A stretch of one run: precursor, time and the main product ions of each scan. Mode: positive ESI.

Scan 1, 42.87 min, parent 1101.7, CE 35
strong (>30%): 647.3 665.2 1083.6
medium (5-30%): 339.1 485.2 598.4 607.3 891.5 1043.3
weak (<5%): 486.1 504.1 637.4 892.5 970.5

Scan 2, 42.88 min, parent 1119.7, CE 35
strong (>30%): 588.5 724.0 763.5 781.4 864.9 948.4 963.9 1008.4 1091.0
medium (5-30%): 678.6 1020.6 1050.8 1075.9 1093.1

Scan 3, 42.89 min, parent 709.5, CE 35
strong (>30%): 597.5
medium (5-30%): 596.4 611.5 691.5
weak (<5%): 425.2 429.4 446.9 453.4 523.4

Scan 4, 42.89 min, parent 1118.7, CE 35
strong (>30%): 674.8 890.5 1005.7 1089.7 1091.4 1092.1 1101.7
medium (5-30%): 590.6 669.5

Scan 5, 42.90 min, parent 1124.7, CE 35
strong (>30%): 1065.7 1066.6
medium (5-30%): 994.6 995.6 1105.7 1106.7
weak (<5%): 863.5 898.6 1037.7 1038.8 1095.6 1096.7

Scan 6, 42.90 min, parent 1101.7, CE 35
strong (>30%): 665.3 1083.6
medium (5-30%): 339.1 485.3 486.3 504.4 607.3 647.3 891.5 970.4 1043.5
weak (<5%): 514.3 892.4 1073.5

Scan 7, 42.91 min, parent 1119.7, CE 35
strong (>30%): 985.5 1091.6
medium (5-30%): 486.6 733.0 866.7 877.7 910.5 948.6 958.6 962.9 994.8 1008.8 1076.1 1087.6

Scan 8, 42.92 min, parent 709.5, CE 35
strong (>30%): 597.5
medium (5-30%): 611.5

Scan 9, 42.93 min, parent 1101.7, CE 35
strong (>30%): 647.2 665.3
medium (5-30%): 339.4 485.3 486.2 607.4 891.4 892.4 970.5 1043.4 1083.6
weak (<5%): 504.2 745.4 1073.5

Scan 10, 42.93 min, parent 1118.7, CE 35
strong (>30%): 638.1 722.6 980.4 1075.7 1091.6
medium (5-30%): 763.8 910.6 914.8 948.5 1008.8

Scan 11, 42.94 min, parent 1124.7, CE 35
strong (>30%): 1065.6 1066.6
medium (5-30%): 994.6 995.6 1105.6 1106.6
weak (<5%): 1037.8 1038.6 1067.6 1096.6

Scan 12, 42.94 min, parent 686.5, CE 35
strong (>30%): 574.4
medium (5-30%): 280.2 335.9 406.9 408.0 430.2 489.5 518.2 588.3 603.1 606.5 626.2 636.6 668.1

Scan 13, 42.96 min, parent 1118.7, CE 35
strong (>30%): 609.4 654.2 666.4 765.7 877.3 969.6 1008.6 1091.6 1100.5
medium (5-30%): 528.5 550.1 722.6 1047.4

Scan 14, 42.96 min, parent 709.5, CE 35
strong (>30%): 597.5
weak (<5%): 579.5 611.5 691.5

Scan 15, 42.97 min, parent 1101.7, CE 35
strong (>30%): 647.3 665.2 1083.5
medium (5-30%): 339.2 485.3 486.3 607.3 891.4 892.3 970.4 1043.4
weak (<5%): 504.2 745.1 988.6

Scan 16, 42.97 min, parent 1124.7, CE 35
strong (>30%): 1065.7 1066.6
medium (5-30%): 994.6 995.7 1105.7 1106.6
weak (<5%): 1037.7 1038.7 1095.7 1096.6

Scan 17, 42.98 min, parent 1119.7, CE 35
strong (>30%): 602.1 722.5 798.7 833.4 962.2 964.8 1009.1 1009.8 1033.6 1089.7 1091.8 1092.7 1101.2
medium (5-30%): 913.4

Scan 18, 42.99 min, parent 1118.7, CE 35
strong (>30%): 431.2 558.3 719.4 948.8 957.7 1008.7 1031.7 1100.3
medium (5-30%): 1006.6

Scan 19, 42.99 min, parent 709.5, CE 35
strong (>30%): 597.4
weak (<5%): 579.5 611.3 691.4

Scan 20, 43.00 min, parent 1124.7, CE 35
strong (>30%): 1065.7 1066.6
medium (5-30%): 995.6 1105.7 1106.6
weak (<5%): 994.6 1038.7 1096.7

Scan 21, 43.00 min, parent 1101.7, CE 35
strong (>30%): 665.4 1083.6
medium (5-30%): 485.2 486.3 504.2 607.3 647.3 891.5 892.3 988.5 1043.4
weak (<5%): 339.2 514.3 970.4

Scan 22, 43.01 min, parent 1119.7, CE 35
strong (>30%): 588.3 602.7 722.6 765.0 947.2 962.9 990.4 991.7 1008.6 1075.7 1091.4
medium (5-30%): 524.5 971.6 1092.3

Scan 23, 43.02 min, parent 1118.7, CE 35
strong (>30%): 903.6 1045.0 1092.0
medium (5-30%): 608.3 665.3 789.8 862.5 946.6 955.6 1007.5 1041.8 1089.8

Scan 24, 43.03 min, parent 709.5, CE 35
strong (>30%): 597.5
medium (5-30%): 596.9
weak (<5%): 317.4 523.4 691.5

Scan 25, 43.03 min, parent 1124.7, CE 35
strong (>30%): 1065.6 1066.6
medium (5-30%): 994.6 995.7 1105.7 1106.7
weak (<5%): 863.6 1037.6 1038.6 1095.7 1096.7

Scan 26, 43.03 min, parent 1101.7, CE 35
strong (>30%): 665.3 1083.6
medium (5-30%): 485.3 486.2 504.2 607.4 647.4 891.3 892.3 970.5 988.4 1043.5
weak (<5%): 339.2 745.4

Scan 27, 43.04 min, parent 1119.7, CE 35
strong (>30%): 753.6 779.4 782.7 990.6 1091.6 1092.8 1100.8
medium (5-30%): 525.5 602.4 722.4 911.7 937.2 962.9 1028.6

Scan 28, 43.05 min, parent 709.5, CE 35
strong (>30%): 597.4
medium (5-30%): 611.5
weak (<5%): 541.3 638.4 691.0 691.8

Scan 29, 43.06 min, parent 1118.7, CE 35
strong (>30%): 321.0 708.6 1007.8 1047.4 1091.7
medium (5-30%): 524.4 539.5 727.7 735.3 763.4 948.7 990.7 1025.6 1049.9

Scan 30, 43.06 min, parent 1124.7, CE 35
strong (>30%): 1065.7 1066.7
medium (5-30%): 994.6 995.6 1105.6 1106.6
weak (<5%): 863.5 1037.6 1038.6 1095.6 1096.7

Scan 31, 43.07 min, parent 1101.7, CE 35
strong (>30%): 647.3 665.3 1083.6
medium (5-30%): 339.3 485.3 486.3 504.4 607.3 891.4 892.5 970.6 1043.4
weak (<5%): 988.5 1073.5

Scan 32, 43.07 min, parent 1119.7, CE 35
strong (>30%): 907.6 1008.4 1075.6 1089.6 1091.5
medium (5-30%): 803.9 877.4 879.5 910.6 915.5 942.7 1021.7 1023.6 1083.6

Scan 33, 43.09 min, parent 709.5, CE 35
strong (>30%): 597.6
medium (5-30%): 579.4 596.9 611.6
weak (<5%): 353.2 355.5 425.6 470.8 522.9 573.6 615.7 629.7 651.1 691.4

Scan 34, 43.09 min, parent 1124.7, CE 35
strong (>30%): 1065.6 1066.6
medium (5-30%): 995.5 1105.7 1106.7
weak (<5%): 994.5 1037.7 1038.7 1095.7 1096.6

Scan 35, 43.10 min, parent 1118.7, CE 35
strong (>30%): 391.5 778.0 781.3 833.8 1074.7 1091.6
medium (5-30%): 962.3 1008.9 1034.6

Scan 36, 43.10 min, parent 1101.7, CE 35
strong (>30%): 665.2
medium (5-30%): 485.3 486.3 504.1 607.4 647.3 891.4 892.3 970.4 1043.4 1083.7
weak (<5%): 339.2 514.3 632.2

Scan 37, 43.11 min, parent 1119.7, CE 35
strong (>30%): 409.6 599.6 808.6 903.7 962.6 974.5 977.9 1008.7 1076.1 1087.3 1091.7
medium (5-30%): 545.0 694.4 763.5

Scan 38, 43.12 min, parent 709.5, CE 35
strong (>30%): 597.6
medium (5-30%): 596.5 611.6 629.6
weak (<5%): 383.7 385.2 453.2 520.9 611.0 673.3 691.3 694.9

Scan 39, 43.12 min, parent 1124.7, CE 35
strong (>30%): 1065.6 1066.6
medium (5-30%): 994.6 995.7 1105.7 1106.7
weak (<5%): 863.4 864.5 1037.6 1038.7 1095.6 1096.7

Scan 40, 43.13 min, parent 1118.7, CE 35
strong (>30%): 541.7 588.4 780.2 829.9 988.5 1059.3 1091.4
medium (5-30%): 605.5 677.5 781.6 816.9 895.5 1075.7 1089.8

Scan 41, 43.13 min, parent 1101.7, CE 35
strong (>30%): 647.2 665.3 1083.7
medium (5-30%): 339.3 485.3 486.2 607.4 891.4 892.4 970.4 1043.3 1073.4
weak (<5%): 514.3 988.4

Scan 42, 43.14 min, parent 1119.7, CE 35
strong (>30%): 339.5 948.6 1091.6
medium (5-30%): 374.3 586.7 610.4 619.6 657.5 682.3 736.4 795.9 906.7 1075.6 1089.3

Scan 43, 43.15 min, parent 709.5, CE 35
strong (>30%): 597.4
weak (<5%): 487.5 523.7 561.6 691.5

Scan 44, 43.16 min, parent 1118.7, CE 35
strong (>30%): 501.4 524.6 736.4 825.6 877.0 902.0 988.2 1021.5 1090.2
medium (5-30%): 592.7

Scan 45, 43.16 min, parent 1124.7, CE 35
strong (>30%): 1065.7 1066.6
medium (5-30%): 994.6 995.6 1105.6 1106.6
weak (<5%): 863.5 864.5 898.5 1037.7 1038.6 1095.6 1096.6

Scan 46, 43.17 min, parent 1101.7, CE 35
strong (>30%): 647.2 665.3 1083.6
medium (5-30%): 485.3 486.3 504.3 607.3 891.4 892.3 988.5 1043.4
weak (<5%): 339.2 970.4 1073.4

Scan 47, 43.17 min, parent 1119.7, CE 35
strong (>30%): 338.1 765.5 779.2 799.3 851.7 906.6 910.7 930.7 956.7 1061.0 1075.4 1077.2 1092.6 1101.3

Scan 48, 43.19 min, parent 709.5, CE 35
strong (>30%): 597.6
medium (5-30%): 597.0
weak (<5%): 611.4 691.7

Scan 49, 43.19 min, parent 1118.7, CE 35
strong (>30%): 497.4 666.0 714.5 800.7 877.5 905.9 962.5 1000.8 1074.5 1075.6 1089.6 1091.5
medium (5-30%): 515.4 1008.6

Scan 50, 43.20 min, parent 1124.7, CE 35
strong (>30%): 1065.6 1066.6
medium (5-30%): 994.5 995.7 1105.7 1106.6
weak (<5%): 863.5 864.5 1037.7 1038.6 1095.5 1096.7

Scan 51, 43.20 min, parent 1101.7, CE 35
strong (>30%): 647.4 665.2
medium (5-30%): 339.3 485.2 486.2 504.3 607.4 891.3 892.2 970.3 1043.4 1083.5
weak (<5%): 391.3 632.4

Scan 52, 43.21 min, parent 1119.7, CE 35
strong (>30%): 663.5 781.8 795.5 807.7 930.7 948.8 1008.6 1061.9 1091.6
medium (5-30%): 503.3 544.6 582.6 877.6 1101.8

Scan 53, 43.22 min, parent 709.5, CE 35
strong (>30%): 597.5
weak (<5%): 596.9 611.6 691.6

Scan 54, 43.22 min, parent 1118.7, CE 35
strong (>30%): 816.8 873.7 876.9 948.8 1008.8 1075.8 1091.4 1100.4
medium (5-30%): 985.8

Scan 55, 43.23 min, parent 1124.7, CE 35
strong (>30%): 1065.7 1066.6
medium (5-30%): 994.6 995.7 1105.7 1106.6
weak (<5%): 863.5 1037.6 1038.6 1095.6 1096.7

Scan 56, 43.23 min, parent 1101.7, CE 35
strong (>30%): 647.3 665.4 1083.6
medium (5-30%): 339.1 485.3 486.3 607.3 664.7 891.4 892.4 1043.5
weak (<5%): 504.3 536.2 970.4

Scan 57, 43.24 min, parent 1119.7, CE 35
strong (>30%): 653.4 654.6 800.7 878.7 910.4 990.6 1008.4 1091.7 1092.6
medium (5-30%): 485.4 729.6 833.5 1005.5 1049.8

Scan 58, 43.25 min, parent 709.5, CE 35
strong (>30%): 597.4
medium (5-30%): 611.5
weak (<5%): 384.6 415.4 467.2 579.6 677.7 691.5

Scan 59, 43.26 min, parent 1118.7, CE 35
strong (>30%): 782.5 896.5 948.3 1001.0 1060.6 1091.6
medium (5-30%): 827.9 876.4 962.4 1008.5 1056.6 1075.8 1102.0

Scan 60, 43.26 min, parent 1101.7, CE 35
strong (>30%): 647.4 665.2 1083.5
medium (5-30%): 485.3 486.3 607.3 891.4 970.4 988.5 1043.4
weak (<5%): 339.2 504.4 892.3 1073.2
